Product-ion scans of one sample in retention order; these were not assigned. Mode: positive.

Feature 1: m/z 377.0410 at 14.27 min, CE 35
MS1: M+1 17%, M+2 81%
+++ (40-100%) at m/z 308.9741.
++ (10-40%) at m/z 307.9826.

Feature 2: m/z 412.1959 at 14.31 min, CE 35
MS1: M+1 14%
+++ (40-100%) at m/z 191.0822.
++ (10-40%) at m/z 353.0422.

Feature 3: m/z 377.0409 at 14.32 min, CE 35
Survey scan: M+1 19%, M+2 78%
+++ (40-100%) at m/z 308.9656.
++ (10-40%) at m/z 307.9755.

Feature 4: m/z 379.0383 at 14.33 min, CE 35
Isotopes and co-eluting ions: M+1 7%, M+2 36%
+++ (40-100%) at m/z 311.0289.
++ (10-40%) at m/z 310.1292.

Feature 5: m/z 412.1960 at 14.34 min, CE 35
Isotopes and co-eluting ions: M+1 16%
+++ (40-100%) at m/z 191.0883.
++ (10-40%) at m/z 353.0516.

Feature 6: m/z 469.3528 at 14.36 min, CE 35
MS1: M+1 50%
+++ (40-100%) at m/z 173.1890; 370.2361; 389.0949; 412.9922; 428.8756; 451.0081; 456.7200.
++ (10-40%) at m/z 209.1462; 253.2130; 272.2162; 294.9717; 313.9622; 332.2178; 356.3117; 368.0979; 371.2199; 381.1062; 381.8171; 433.2090; 452.4392.
+ (0-10%) at m/z 136.1581; 181.1268; 212.0334; 240.1365; 302.1726; 308.8852.

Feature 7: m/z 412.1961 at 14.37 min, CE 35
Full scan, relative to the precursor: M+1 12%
+++ (40-100%) at m/z 191.0912.
++ (10-40%) at m/z 353.0592.
+ (0-10%) at m/z 147.1082.

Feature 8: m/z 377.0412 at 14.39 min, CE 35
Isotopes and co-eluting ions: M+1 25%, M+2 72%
+++ (40-100%) at m/z 308.9493.
++ (10-40%) at m/z 307.9653.

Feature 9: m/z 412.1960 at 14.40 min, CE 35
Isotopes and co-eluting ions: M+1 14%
+++ (40-100%) at m/z 191.1017.
++ (10-40%) at m/z 353.0563.
+ (0-10%) at m/z 147.1464.

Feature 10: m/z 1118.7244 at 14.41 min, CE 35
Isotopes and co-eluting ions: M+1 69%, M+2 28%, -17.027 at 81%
+++ (40-100%) at m/z 886.1704.

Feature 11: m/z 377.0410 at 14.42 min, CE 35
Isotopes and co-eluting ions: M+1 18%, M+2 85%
+++ (40-100%) at m/z 308.9951.
++ (10-40%) at m/z 308.0073.

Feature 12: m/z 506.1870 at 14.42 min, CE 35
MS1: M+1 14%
+++ (40-100%) at m/z 165.1971; 326.2754; 326.8779; 488.0535.
++ (10-40%) at m/z 309.0718; 343.6779; 464.8596; 473.8391; 475.5520; 488.8822; 489.9969.
+ (0-10%) at m/z 162.1770; 202.9799; 213.2370; 278.1552; 288.7185; 290.9234; 311.8723; 317.9409; 324.9316; 344.2799; 349.3896; 355.0263; 359.2812; 364.2584; 373.0237; 373.8795; 380.7697; 387.1775; 422.1671; 469.9267; 471.0504; 476.8072; 478.1090; 481.5831; 497.4270.

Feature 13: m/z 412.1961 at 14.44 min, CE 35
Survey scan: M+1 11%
+++ (40-100%) at m/z 191.1419.
++ (10-40%) at m/z 353.0394.
+ (0-10%) at m/z 147.1226; 343.8279.

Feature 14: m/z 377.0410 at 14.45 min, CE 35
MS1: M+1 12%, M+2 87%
+++ (40-100%) at m/z 308.9935.
++ (10-40%) at m/z 307.9869.

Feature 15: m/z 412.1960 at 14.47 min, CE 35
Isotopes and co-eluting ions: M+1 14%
+++ (40-100%) at m/z 191.1370.
++ (10-40%) at m/z 353.0146.

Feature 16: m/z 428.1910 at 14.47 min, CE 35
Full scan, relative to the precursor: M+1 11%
+++ (40-100%) at m/z 207.0840.
++ (10-40%) at m/z 369.1391.
+ (0-10%) at m/z 163.1704.

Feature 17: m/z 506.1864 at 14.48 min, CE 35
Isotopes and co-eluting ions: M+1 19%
+++ (40-100%) at m/z 147.1188; 165.0192; 326.8897.
++ (10-40%) at m/z 308.9207; 324.9501; 326.1744; 343.9323; 464.8532; 481.8671; 488.0601.
+ (0-10%) at m/z 213.1194; 230.9578; 302.9898; 369.0752; 401.1252; 418.1749; 430.0418; 445.0796; 451.7614; 469.8338; 470.7726; 488.7448.

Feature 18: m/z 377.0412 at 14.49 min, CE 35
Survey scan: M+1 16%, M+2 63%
+++ (40-100%) at m/z 308.9904.
++ (10-40%) at m/z 308.0314.

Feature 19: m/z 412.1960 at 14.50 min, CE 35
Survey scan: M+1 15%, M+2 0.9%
+++ (40-100%) at m/z 191.1029.
++ (10-40%) at m/z 353.1147.
+ (0-10%) at m/z 147.1649.

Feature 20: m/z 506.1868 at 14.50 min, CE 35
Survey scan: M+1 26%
+++ (40-100%) at m/z 147.0070; 165.1446; 308.8760; 326.8769.
++ (10-40%) at m/z 326.0867; 344.1161; 471.1098; 487.9300; 488.6740.
+ (0-10%) at m/z 163.1838; 180.1158; 240.1640; 271.1241; 278.1078; 288.7568; 324.7751; 385.3242; 386.9478; 404.9164; 420.4464; 423.2816; 443.3257; 446.4088; 452.6514; 469.7738; 477.1856; 486.2942; 490.5981; 497.6640.

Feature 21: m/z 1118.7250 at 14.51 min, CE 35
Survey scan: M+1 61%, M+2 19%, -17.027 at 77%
+++ (40-100%) at m/z 680.7399.

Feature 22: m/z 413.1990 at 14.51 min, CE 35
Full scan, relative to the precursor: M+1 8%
+++ (40-100%) at m/z 191.1282; 192.1260.
++ (10-40%) at m/z 353.0268; 354.1032.

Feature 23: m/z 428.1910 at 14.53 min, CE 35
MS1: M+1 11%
+++ (40-100%) at m/z 207.0930.
++ (10-40%) at m/z 368.9618.

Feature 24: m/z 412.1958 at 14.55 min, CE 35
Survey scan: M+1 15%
+++ (40-100%) at m/z 191.0928.
++ (10-40%) at m/z 353.1023.
+ (0-10%) at m/z 147.1649.

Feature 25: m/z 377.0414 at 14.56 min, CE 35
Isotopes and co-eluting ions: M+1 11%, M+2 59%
+++ (40-100%) at m/z 308.9740.
++ (10-40%) at m/z 307.9992.

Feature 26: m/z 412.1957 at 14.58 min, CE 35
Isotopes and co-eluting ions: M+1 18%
+++ (40-100%) at m/z 191.1074.
++ (10-40%) at m/z 353.0541.
+ (0-10%) at m/z 147.1862; 344.0360.

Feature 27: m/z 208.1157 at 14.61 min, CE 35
+++ (40-100%) at m/z 166.9846; 184.9046; 190.0609.
++ (10-40%) at m/z 134.1466; 138.1547; 146.1735; 151.1794; 152.1916; 165.9237; 180.1694.
+ (0-10%) at m/z 107.0846; 116.1429; 128.0229; 145.0024; 147.0662; 148.8727; 153.0465; 162.1526; 175.9062; 187.9870; 191.1214; 199.2423.

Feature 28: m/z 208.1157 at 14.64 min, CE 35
+++ (40-100%) at m/z 134.1299; 152.1842; 167.0385; 190.0743.
++ (10-40%) at m/z 133.1246; 147.1866; 180.0421; 185.0088; 188.0647; 191.0720.
+ (0-10%) at m/z 135.0841; 145.1632; 149.1115; 153.0332; 154.0707; 162.1237; 165.9172; 176.0467; 177.1806; 178.1288; 192.0005; 199.0930.

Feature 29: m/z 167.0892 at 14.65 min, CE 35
+++ (40-100%) at m/z 121.1065.
++ (10-40%) at m/z 120.1623.
+ (0-10%) at m/z 150.0911.

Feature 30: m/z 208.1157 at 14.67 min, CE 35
+++ (40-100%) at m/z 152.0904; 166.9653; 190.1366.
++ (10-40%) at m/z 134.1227; 145.1228; 146.1239; 165.9420; 185.0394; 191.1136.
+ (0-10%) at m/z 94.0227; 116.1241; 120.0826; 135.0711; 147.0714; 149.1537; 150.0840; 164.1273; 172.1917; 176.1012; 188.1248; 199.1490.

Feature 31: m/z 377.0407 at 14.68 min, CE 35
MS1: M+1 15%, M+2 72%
+++ (40-100%) at m/z 309.0308.
++ (10-40%) at m/z 307.9741.

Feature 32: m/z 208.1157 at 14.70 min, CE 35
+++ (40-100%) at m/z 152.1522; 167.0710; 190.1810.
++ (10-40%) at m/z 89.0907; 133.0677; 138.1324; 151.1729; 180.1900; 184.9929; 191.0667.
+ (0-10%) at m/z 100.0888; 109.9771; 119.9717; 121.9492; 130.9169; 145.1394; 147.0663; 149.1966; 163.9980; 174.2164; 187.9171; 192.9296; 195.1327; 199.1549.

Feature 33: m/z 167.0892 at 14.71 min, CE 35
+++ (40-100%) at m/z 121.1548.
++ (10-40%) at m/z 120.2389.
+ (0-10%) at m/z 150.1182.

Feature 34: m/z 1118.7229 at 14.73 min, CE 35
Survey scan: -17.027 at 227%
+++ (40-100%) at m/z 877.3475; 1091.9746.
++ (10-40%) at m/z 1073.9160.

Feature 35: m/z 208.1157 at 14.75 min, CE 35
+++ (40-100%) at m/z 167.0665; 190.1190.
++ (10-40%) at m/z 133.1573; 138.0688; 152.1259; 180.1128; 185.0613.
+ (0-10%) at m/z 162.1212; 166.0819; 186.8782; 188.1388; 191.1669.

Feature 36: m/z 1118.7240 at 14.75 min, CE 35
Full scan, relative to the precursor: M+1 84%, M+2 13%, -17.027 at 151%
+++ (40-100%) at m/z 328.1100.

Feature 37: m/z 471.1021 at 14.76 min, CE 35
+++ (40-100%) at m/z 342.0895; 396.0690.
++ (10-40%) at m/z 308.0948; 453.0512.
+ (0-10%) at m/z 158.0109; 179.0382; 199.1738; 256.1718; 267.0501; 272.2404; 274.0143; 309.2048; 325.0374; 406.9057.

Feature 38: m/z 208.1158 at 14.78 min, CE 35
+++ (40-100%) at m/z 167.0504.
++ (10-40%) at m/z 146.1936; 152.2001; 162.1572; 166.0472; 180.1749; 184.9671; 190.2242.
+ (0-10%) at m/z 145.1703; 191.0932.

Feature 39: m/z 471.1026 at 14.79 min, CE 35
+++ (40-100%) at m/z 342.0773; 396.1284.
++ (10-40%) at m/z 179.1342; 308.1165; 453.0617.
+ (0-10%) at m/z 147.1761; 162.0888; 199.2213; 245.0799; 256.0969; 267.0554; 274.1431; 309.1577; 325.0527; 407.2087.

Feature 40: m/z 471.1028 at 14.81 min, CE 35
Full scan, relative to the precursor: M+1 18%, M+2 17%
+++ (40-100%) at m/z 342.0269; 396.1397.
++ (10-40%) at m/z 308.1246; 453.0054.
+ (0-10%) at m/z 147.0151; 179.1450; 199.0960; 221.1815; 256.1571; 266.9781; 274.1568; 278.1312; 308.9984; 325.1204; 406.8856.

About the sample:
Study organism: Brassica oleracea var. capitata
MS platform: LTQ-FT (Thermo Fisher Scientific)
This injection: tissue: leaf; organism: Brassica oleracea var. capitata; cultivar: Kanroku
Project: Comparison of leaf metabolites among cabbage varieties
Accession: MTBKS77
